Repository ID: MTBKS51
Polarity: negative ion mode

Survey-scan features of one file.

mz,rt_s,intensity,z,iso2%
536.116,139,3.7e2,1,-
538.131,142,2.6e2,1,-
464.075,144,1.2e3,1,18
208.066,146,8.2e1,-,-
303.075,148,1.3e2,-,-
309.072,152,9.5e1,-,-
164.073,154,7.8e1,-,-
408.034,155,7.2e2,1,-
407.041,155,6.3e2,-,-
422.029,155,4.2e2,1,19
504.953,155,1.2e2,-,-
463.054,156,4.0e2,1,17
479.048,156,2.4e2,1,-
477.031,156,2.0e2,1,-
382.106,159,7.9e1,-,-
315.076,160,9.8e1,-,-
374.061,161,6.2e2,1,-
404.009,170,1.2e2,-,-
197.048,171,8.5e1,-,-
480.089,172,1.6e3,1,-
1010.103,172,9.3e1,-,-
577.009,173,2.7e2,1,24
414.096,173,1.7e2,-,-
479.091,173,1.3e3,-,-
446.083,174,9.4e1,-,-
727.196,178,2.9e2,-,-
421.056,188,4.2e2,-,-
436.044,189,6.7e2,1,15
422.051,189,4.2e2,1,9
421.053,189,3.8e2,-,-
510.105,189,8.0e1,-,-
508.102,189,5.3e2,-,-
323.136,190,9.0e2,-,-
324.145,190,1.6e2,1,-
384.992,192,8.5e1,-,-
286.070,193,2.0e2,-,-
500.065,193,1.2e2,-,-
624.047,193,9.0e1,-,-
429.988,193,8.8e1,-,-
161.083,193,1.7e2,-,-
551.181,198,2.3e2,-,-
593.030,202,8.2e1,-,-
592.035,202,1.4e2,-,-
1038.138,203,7.8e2,1,40
1532.261,203,6.6e2,1,74
1531.256,203,4.4e2,-,-
1478.332,203,3.7e2,-,-
1007.206,203,2.8e2,1,87
1023.182,203,1.6e2,-,-
1030.276,203,1.5e2,-,-
1502.303,203,1.2e2,1,-
985.219,203,5.9e3,1,34
493.078,203,5.5e3,-,-
494.094,203,5.5e3,-,-
492.620,203,4.6e3,-,-
572.068,203,1.4e3,1,20
493.753,203,5.4e2,-,-
496.120,203,3.7e2,-,-
989.220,203,3.5e2,-,-
429.113,203,3.0e2,-,-
1480.338,203,2.5e2,-,-
430.109,203,2.3e2,-,-
1065.185,203,1.9e2,-,-
493.507,203,1.6e2,-,-
905.266,203,1.6e2,1,40
494.612,203,1.2e2,-,-
494.768,203,1.2e2,-,-
492.432,204,3.1e3,-,-
1488.211,204,1.8e2,1,-
290.989,204,1.4e2,-,-
1136.113,204,1.3e2,1,-
259.019,204,7.8e1,-,-
940.169,204,1.8e3,1,35
860.212,204,3.9e2,1,30
1486.209,204,2.3e2,-,-
1433.290,204,1.5e2,-,-
259.015,204,8.7e1,-,-
448.054,205,2.7e3,-,-
449.044,205,1.9e3,-,-
993.089,205,3.4e2,1,42
962.152,205,1.6e2,1,-
964.133,205,1.4e2,-,-
1441.155,205,1.3e2,-,-
927.111,205,7.9e1,-,-
447.560,205,1.1e3,-,-
447.694,205,9.7e2,-,-
815.166,205,3.8e2,1,-
450.058,205,3.8e2,-,-
479.052,205,3.4e2,-,-
895.121,205,3.1e2,1,34
948.039,205,2.5e2,1,-
388.078,205,2.4e2,-,-
463.057,205,1.6e2,-,-
1443.164,205,1.3e2,-,-
448.397,205,8.4e1,-,-
917.106,206,1.3e2,1,70
545.979,207,2.0e2,-,-
451.057,207,2.9e2,1,16
223.065,207,2.2e2,-,-
389.088,212,1.3e2,-,-
390.079,212,1.1e2,-,-
624.153,214,1.1e2,-,-
755.209,214,1.6e2,-,-
508.103,223,6.4e2,-,-
510.098,223,1.1e2,-,-
739.211,225,3.3e3,1,11
838.139,225,1.7e2,1,36
1133.320,225,9.7e1,1,-
1085.305,226,1.4e2,-,-
434.066,229,3.2e2,1,-
450.060,229,2.7e2,-,-
530.042,230,5.4e2,-,-
551.183,230,3.8e2,-,-
466.091,230,1.9e2,-,-
385.096,230,3.8e3,-,-
551.177,230,3.5e2,1,-
396.180,230,1.6e2,-,-
501.085,230,1.1e2,-,-
795.196,230,1.1e2,-,-
295.088,230,1.1e2,-,-
248.071,230,1.1e2,-,-
386.119,231,1.6e3,-,-
223.062,231,1.1e3,-,-
824.152,231,8.8e2,1,-
247.064,231,6.4e2,-,-
1210.280,231,5.2e2,1,41
871.166,231,4.9e2,1,40
387.128,231,4.0e2,1,-
190.029,231,3.4e2,-,-
771.235,231,3.2e2,-,-
206.060,231,2.8e2,-,-
224.070,231,2.0e2,-,-
265.077,231,1.9e2,1,-
164.051,231,1.9e2,1,-
870.165,231,1.4e2,-,-
492.109,231,1.3e2,-,-
1596.412,231,1.1e2,1,38
473.094,231,1.1e2,-,-
531.047,231,3.3e2,1,23
325.096,231,1.8e2,-,-
431.196,233,1.4e2,-,-
593.155,233,1.4e2,-,-
232.077,234,2.4e2,-,-
233.071,234,1.3e2,-,-
549.089,235,1.0e2,-,-
525.062,236,9.0e1,-,-
478.065,236,1.6e3,-,-
479.067,236,1.1e3,1,45
575.984,236,2.2e2,-,-
511.063,236,8.0e1,-,-
493.069,237,1.7e2,-,-
506.120,237,1.6e3,1,19
551.183,238,1.1e2,-,-
223.064,239,2.8e2,-,-
247.066,239,1.2e2,-,-
190.032,239,7.7e1,-,-
609.151,239,5.3e2,1,-
205.053,239,3.2e2,1,-
386.123,239,2.9e2,-,-
223.066,239,2.5e2,-,-
824.157,239,1.1e2,-,-
519.191,240,2.0e2,1,-
681.245,240,1.8e2,1,-
484.040,240,1.8e2,-,-
667.195,241,1.2e2,-,-
431.197,242,5.7e2,1,-
433.211,242,1.5e2,-,-
797.328,242,9.7e1,-,-
484.110,242,1.6e2,-,-
389.129,242,1.4e2,-,-
492.112,242,1.1e2,-,-
193.055,242,8.2e1,-,-
474.115,247,1.8e2,1,-
755.211,247,1.2e2,-,-
648.166,250,1.4e2,2,-
1341.358,250,1.2e2,1,31
460.136,251,5.1e2,1,-
352.106,251,8.4e1,-,-
438.182,253,1.5e2,-,-
739.213,253,9.4e1,-,-
593.149,256,3.9e3,1,-
692.074,256,2.1e2,-,-
693.083,256,1.9e2,-,-
646.067,256,1.4e2,1,-
402.094,257,1.5e2,-,-
915.283,257,9.0e1,-,-
420.042,258,1.3e2,-,-
753.231,262,1.7e2,1,-
475.178,264,8.2e1,-,-
480.105,265,2.5e2,1,14
402.094,265,8.0e1,-,-
582.108,266,9.7e1,-,-
521.204,266,8.3e1,1,-
797.332,269,8.0e1,1,18
480.065,272,2.2e3,1,15
509.058,272,2.6e2,1,23
575.985,272,2.3e2,1,20
1008.052,272,1.7e2,-,-
543.063,272,1.2e2,-,-
578.992,272,9.2e1,-,-
477.047,272,4.5e3,-,-
478.064,272,1.8e3,-,-
479.067,272,1.3e3,-,-
575.990,272,2.3e2,1,20
955.148,272,1.5e2,-,-
547.997,272,8.5e1,-,-
977.129,272,8.4e1,-,-
449.073,273,4.0e2,-,-
450.076,273,2.4e2,-,-
464.078,273,3.7e2,1,-
431.196,274,5.6e2,1,8
530.112,274,1.8e2,-,-
485.118,274,9.2e1,1,-
577.149,277,5.4e3,-,-
578.164,277,2.2e3,1,5
676.081,277,3.9e2,-,-
677.085,277,3.4e2,1,28
1155.339,277,2.0e2,-,-
675.121,278,8.4e1,-,-
565.197,280,1.9e2,-,-
474.156,282,8.7e1,-,-
521.207,282,2.1e2,-,-
329.144,283,1.4e2,-,-
781.292,283,1.1e2,1,-
454.023,285,9.6e1,-,-
533.170,288,2.5e2,1,-
474.154,288,9.9e1,-,-
353.108,288,9.0e1,-,-
341.112,289,1.0e2,-,-
389.132,289,1.6e2,1,-
649.180,291,1.2e2,-,-
483.999,293,3.3e2,-,-
474.148,293,1.3e2,-,-
505.139,293,8.7e1,1,-
421.999,294,1.0e2,-,-
732.066,294,2.8e3,1,23
439.000,294,5.4e2,1,11
728.072,294,1.4e2,1,-
717.104,294,1.1e2,-,-
209.046,294,8.2e1,-,-
223.044,295,2.3e3,-,-
339.076,295,1.3e3,1,-
164.046,295,9.0e2,-,-
224.070,295,8.5e2,-,-
703.113,295,7.0e2,1,-
223.420,295,6.3e2,-,-
208.039,295,4.8e2,-,-
179.073,295,4.1e2,1,-
223.518,295,3.4e2,-,-
115.006,295,3.3e2,1,-
701.131,295,3.3e2,1,-
1073.156,295,2.1e2,1,57
149.027,295,1.8e2,-,-
225.069,295,1.7e2,-,-
165.056,295,1.6e2,-,-
166.066,295,8.2e1,-,-
677.137,295,3.0e3,1,24
133.016,295,7.2e2,-,-
427.105,295,5.1e2,1,-
730.060,295,4.9e2,-,-
731.063,295,4.8e2,-,-
517.140,295,2.2e2,1,-
222.057,295,2.1e2,-,-
401.130,295,1.9e2,-,-
309.107,295,1.9e2,-,-
561.132,295,1.5e2,-,-
737.071,295,1.5e2,-,-
1070.137,295,1.4e2,1,-
711.146,295,1.3e2,-,-
445.119,295,1.2e2,-,-
338.068,295,1.0e2,-,-
456.005,297,1.5e2,-,-
395.014,297,7.8e1,-,-
577.156,298,8.1e1,-,-
223.057,299,1.2e3,-,-
533.169,299,8.6e1,-,-
164.049,300,5.2e2,-,-
730.054,300,2.6e2,-,-
357.139,304,1.1e2,-,-
416.114,308,1.4e2,-,-
500.160,317,1.0e2,-,-
501.164,317,9.1e1,-,-
463.097,318,1.3e3,-,-
464.093,318,1.2e3,-,-
462.078,319,3.9e3,-,-
478.089,319,1.4e3,1,18
465.102,319,2.6e2,-,-
561.017,319,2.0e2,1,-
677.136,323,8.1e1,-,-
500.161,326,1.9e2,1,-
591.172,326,2.2e3,1,-
736.100,326,1.5e2,1,-
691.098,327,9.7e1,1,50
690.091,327,8.1e1,-,-
593.183,328,2.0e2,1,-
508.104,345,1.2e2,1,26
492.109,345,8.0e1,-,-
591.172,346,2.2e3,1,8
736.098,346,2.2e2,1,-
691.100,346,1.1e2,-,-
223.066,346,8.4e1,-,-
367.106,347,8.9e1,-,-
464.109,353,2.6e2,-,-
591.180,359,1.0e2,1,-
969.232,361,9.7e1,-,-
991.194,361,8.1e1,-,-
476.070,361,4.9e3,-,-
478.104,361,3.5e3,-,-
476.630,361,1.4e3,-,-
476.439,361,1.0e3,3,-
575.032,361,5.7e2,1,-
953.233,361,5.6e2,1,38
1006.147,361,5.1e2,1,39
479.122,361,5.0e2,-,-
556.072,361,2.6e2,1,25
977.197,361,1.7e2,1,38
1484.286,361,1.5e2,1,84
1483.262,361,1.0e2,-,-
873.270,361,8.5e1,1,-
578.041,361,8.1e1,1,-
480.112,362,2.5e2,-,-
975.217,362,1.8e2,1,-
998.289,362,1.4e2,-,-
547.042,362,1.1e2,-,-
477.489,362,8.9e1,-,-
495.111,362,7.9e1,-,-
1011.140,362,8.7e1,1,-
529.031,362,8.6e1,-,-
577.032,363,1.2e2,-,-
492.105,364,1.8e3,1,20
430.127,365,9.1e1,-,-
591.173,372,3.7e2,1,-
519.320,378,9.2e1,-,-
444.140,409,2.7e2,1,-
530.091,538,2.6e2,1,10
530.094,554,1.6e2,-,-
485.285,810,9.3e1,-,-
485.295,812,8.6e1,-,-
619.261,907,1.1e2,1,15
395.263,914,3.2e2,1,-
200.861,914,1.0e2,-,-
200.858,917,1.2e2,-,-
144.926,917,8.0e1,-,-
216.858,918,9.2e1,-,-
451.337,920,8.4e1,-,-
117.930,921,1.2e2,-,-
711.507,929,8.0e1,-,-
451.345,930,9.8e1,-,-
216.858,931,8.9e1,-,-
479.377,936,2.7e2,1,-
465.343,936,8.5e1,-,-
451.336,938,1.1e2,-,-
116.927,939,4.8e2,-,-
381.286,940,2.4e2,1,-
627.446,940,1.6e2,1,-
199.855,942,1.5e2,-,-
821.545,943,1.1e2,-,-
451.341,950,1.2e2,-,-
902.694,950,1.1e2,-,-
683.513,950,1.1e2,1,-
355.164,950,9.7e1,1,-
409.280,952,1.9e2,1,-
645.536,954,8.5e1,-,-
1119.852,955,1.0e2,-,-
683.506,956,1.0e2,1,-
100.934,958,3.4e2,-,-
959.602,958,2.8e2,1,-
453.339,958,1.3e2,1,-
467.325,958,1.1e2,1,-
887.685,959,8.0e1,-,-
395.291,962,1.8e2,-,-
1120.852,962,9.1e1,-,-
903.695,963,1.1e2,-,-
683.511,963,1.1e2,-,-
409.279,963,2.0e2,1,-
521.334,964,1.0e2,-,-
117.929,965,1.0e2,-,-
692.544,967,1.2e2,-,-
645.541,970,8.0e1,-,-
101.935,971,8.1e1,-,-
481.335,973,2.1e2,1,18
200.861,973,2.3e2,-,-
645.532,974,8.9e1,-,-
451.338,975,1.7e2,-,-
117.928,975,9.6e1,-,-
1133.856,975,8.4e1,-,-
655.513,976,3.7e2,1,19
691.541,977,2.1e2,-,-
685.527,978,1.6e2,-,-
697.504,978,8.2e1,-,-
115.918,978,5.5e2,-,-
1119.856,979,1.9e2,-,-
627.446,979,1.0e2,-,-
605.280,982,1.0e3,1,16
637.270,982,2.1e2,1,27
653.266,982,2.0e2,1,-
636.264,982,1.2e2,-,-
669.257,982,8.3e1,-,-
653.261,982,1.7e2,1,-
437.346,983,8.3e1,-,-
